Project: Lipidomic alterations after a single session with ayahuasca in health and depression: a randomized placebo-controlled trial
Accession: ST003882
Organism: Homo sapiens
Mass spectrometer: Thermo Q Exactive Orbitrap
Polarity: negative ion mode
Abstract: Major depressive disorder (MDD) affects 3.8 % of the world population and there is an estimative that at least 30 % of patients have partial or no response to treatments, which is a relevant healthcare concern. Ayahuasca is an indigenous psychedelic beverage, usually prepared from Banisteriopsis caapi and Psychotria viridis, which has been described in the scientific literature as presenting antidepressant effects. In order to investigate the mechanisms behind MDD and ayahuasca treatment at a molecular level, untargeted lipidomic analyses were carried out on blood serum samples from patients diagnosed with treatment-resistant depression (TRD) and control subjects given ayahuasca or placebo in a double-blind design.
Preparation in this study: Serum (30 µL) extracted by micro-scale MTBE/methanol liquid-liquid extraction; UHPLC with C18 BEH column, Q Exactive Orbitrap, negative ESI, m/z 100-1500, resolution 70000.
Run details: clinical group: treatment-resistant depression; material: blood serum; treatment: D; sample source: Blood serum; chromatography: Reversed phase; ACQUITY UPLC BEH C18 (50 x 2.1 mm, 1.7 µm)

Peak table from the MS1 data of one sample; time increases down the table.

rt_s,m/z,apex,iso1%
38,283.192,7.8e4,-
38,534.820,7.8e4,-
39,467.313,1.1e5,-
39,256.958,1.0e5,-
40,376.891,1.1e5,-
41,143.991,1.0e5,-
41,336.040,9.7e4,-
41,209.969,3.8e5,-
41,474.854,1.7e5,-
41,654.808,1.1e5,-
42,414.887,2.3e5,-
42,148.970,1.3e5,-
42,240.019,1.1e5,-
42,332.884,1.1e5,-
42,147.963,1.1e5,-
42,418.913,9.3e4,-
42,255.631,8.9e4,-
42,297.008,7.6e4,-
43,142.910,1.2e5,-
44,165.005,2.1e5,-
44,251.981,1.9e5,-
44,171.832,1.4e5,-
45,605.901,4.3e5,-
45,188.035,3.7e5,-
45,133.992,3.3e5,-
45,292.818,2.7e5,-
45,601.322,2.7e5,-
45,167.837,2.6e5,-
45,294.815,2.6e5,-
45,698.957,2.5e5,-
45,115.004,2.4e5,-
45,231.087,2.4e5,-
45,201.077,2.2e5,-
45,107.050,2.2e5,-
45,283.918,2.2e5,-
45,577.869,2.2e5,-
45,525.071,2.1e5,-
45,140.986,2.1e5,-
45,196.966,2.1e5,-
45,207.012,2.0e5,-
45,217.108,2.0e5,-
45,677.958,2.0e5,-
45,216.909,1.9e5,-
45,230.013,1.8e5,-
45,132.954,1.8e5,-
45,181.000,1.7e5,-
45,194.927,1.5e5,-
45,333.028,1.5e5,-
45,330.862,1.4e5,-
45,203.056,1.4e5,-
45,177.040,1.3e5,-
45,361.921,1.3e5,-
45,194.955,1.3e5,-
45,150.886,1.2e5,-
45,350.850,1.2e5,-
45,218.997,8.7e4,-
45,234.859,4.7e5,-
45,188.986,4.4e5,-
45,176.900,4.4e5,-
45,129.019,4.3e5,-
45,256.920,4.1e5,-
45,282.971,3.9e5,-
45,169.834,3.8e5,-
45,245.103,3.6e5,-
45,136.892,3.4e5,-
45,236.856,3.4e5,-
45,425.053,3.1e5,-
45,147.030,2.7e5,-
45,194.906,2.5e5,-
45,227.093,2.3e5,-
45,189.040,2.3e5,-
45,307.082,2.2e5,-
45,188.006,2.2e5,-
45,260.873,2.2e5,-
45,255.087,2.1e5,-
45,178.897,2.0e5,-
45,270.798,1.9e5,-
45,258.916,1.7e5,-
45,259.119,1.6e5,-
45,248.080,1.6e5,-
45,173.991,1.5e5,-
45,203.092,1.4e5,-
45,717.113,1.3e5,-
45,230.916,1.2e5,-
45,259.083,1.2e5,-
45,244.965,1.2e5,-
45,415.233,9.5e4,-
45,253.144,9.2e4,-
45,289.129,7.8e4,-
46,134.865,4.2e5,-
46,290.906,3.8e5,-
46,192.959,3.7e5,-
46,367.158,3.4e5,-
46,201.113,3.3e5,-
46,131.035,2.9e5,-
46,412.874,2.7e5,-
46,128.035,2.5e5,-
46,215.092,2.4e5,-
46,269.901,2.2e5,-
46,244.950,2.2e5,-
46,143.035,2.0e5,-
46,281.973,1.9e5,-
46,136.863,1.8e5,-
46,593.130,1.6e5,-
46,198.975,1.6e5,-
46,290.883,1.6e5,-
46,427.050,1.5e5,-
46,257.103,1.3e5,-
46,171.020,1.2e5,-
46,113.061,1.2e5,-
46,213.113,1.0e5,-
46,274.897,9.2e4,-
46,361.187,8.9e4,-
47,424.856,4.2e5,-
47,508.812,3.6e5,-
47,373.897,2.9e5,-
47,430.835,2.4e5,-
47,358.951,2.4e5,-
47,519.240,2.3e5,-
47,110.572,2.0e5,-
47,397.205,1.6e5,-
47,258.904,1.6e5,-
47,372.886,1.5e5,-
47,137.024,1.4e5,-
47,181.051,1.2e5,-
47,257.176,8.9e4,-
48,282.948,3.4e5,-
48,257.969,2.7e5,-
48,140.913,2.4e5,-
48,171.066,1.5e5,-
48,149.009,1.1e5,-
48,141.061,2.0e5,-
48,125.900,1.6e5,-
48,137.036,1.4e5,-
48,213.013,1.3e5,-
48,440.949,1.2e5,-
48,221.082,8.5e4,-
48,301.165,7.1e4,-
49,186.113,3.2e5,-
49,140.972,2.1e5,-
49,131.071,1.6e5,-
49,449.098,1.3e5,-
49,149.061,1.2e5,-
49,155.108,9.0e4,-
49,209.067,7.5e4,-
50,141.007,1.0e5,-
50,327.143,9.6e4,-
50,613.331,9.1e4,-
50,452.072,7.4e4,-
51,141.011,4.2e5,-
51,500.916,1.1e5,-
51,146.046,1.1e5,-
51,463.012,1.0e5,-
51,145.087,9.6e4,-
51,187.134,9.5e4,-
51,228.160,8.8e4,-
51,239.096,7.4e4,-
51,494.828,7.0e4,-
51,473.275,4.4e5,35
51,144.028,2.1e5,-
51,291.008,1.8e5,-
51,146.972,1.3e5,-
51,287.150,1.3e5,-
51,163.076,9.8e4,-
51,309.171,9.8e4,-
52,269.131,2.0e5,-
52,478.934,1.8e5,-
52,375.179,1.8e5,-
52,447.134,1.6e5,-
52,469.029,1.3e5,-
52,117.056,9.9e4,-
52,263.012,8.3e4,-
53,759.465,2.5e5,47
53,215.129,1.8e5,-
53,449.150,1.6e5,-
53,236.105,1.4e5,-
53,315.181,1.3e5,-
53,241.145,1.0e5,-
53,221.155,8.2e4,-
53,203.023,7.2e4,-
54,239.129,4.0e5,16
54,174.002,3.6e5,-
54,146.983,1.5e5,-
54,195.139,1.1e5,-
54,151.026,2.6e5,-
54,240.945,1.2e5,-
54,515.286,1.1e5,-
54,176.984,8.6e4,-
54,311.223,7.1e4,-
55,171.027,3.4e5,-
55,418.967,1.9e5,-
55,233.978,1.4e5,-
55,448.306,1.3e5,-
56,474.854,2.2e5,36
56,701.411,1.2e5,-
56,262.990,1.1e5,-
56,172.965,8.5e4,-
56,474.908,7.3e4,-
56,400.145,7.1e4,-
57,141.012,4.2e5,-
